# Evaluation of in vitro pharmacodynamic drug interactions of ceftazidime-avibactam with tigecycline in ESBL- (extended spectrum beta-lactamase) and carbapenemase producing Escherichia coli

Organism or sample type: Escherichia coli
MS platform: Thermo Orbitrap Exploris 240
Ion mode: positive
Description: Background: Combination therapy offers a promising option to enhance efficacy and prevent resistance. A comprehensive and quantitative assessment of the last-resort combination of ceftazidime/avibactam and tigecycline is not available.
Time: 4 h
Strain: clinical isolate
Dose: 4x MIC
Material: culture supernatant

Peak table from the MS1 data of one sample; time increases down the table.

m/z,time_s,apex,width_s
484.287,405,2.9e6,6
459.208,405,2.4e6,6
305.113,405,1.2e6,5
181.097,405,1.2e6,10
312.166,405,1.1e6,7
366.127,405,1.1e6,6
683.371,405,8.4e5,11
483.169,406,6.9e5,6
350.170,406,9.5e5,11
634.270,406,5.5e5,6
514.135,406,5.0e5,6
317.190,407,1.0e6,25
260.160,408,3.4e6,6
200.114,408,2.3e6,6
535.227,408,1.3e6,6
171.113,408,1.3e6,7
375.224,408,8.8e5,6
131.081,408,8.0e5,13
431.250,408,6.6e5,7
440.213,408,5.8e5,13
298.116,408,5.4e5,6
254.161,408,5.2e5,17
292.165,409,5.4e6,8
275.207,409,2.3e6,43
399.108,409,2.3e6,7
282.142,409,1.0e6,6
68.049,409,6.8e5,7
483.242,409,5.8e5,5
461.260,410,5.0e6,5
228.145,410,4.6e6,7
519.253,410,3.5e6,7
116.066,410,3.3e6,6
330.202,410,2.8e6,6
376.190,410,1.4e6,6
74.078,410,9.9e5,17
199.144,410,8.4e5,6
211.105,410,5.7e5,12
651.370,410,5.5e5,6
171.149,410,5.4e5,6
339.166,410,5.1e5,6
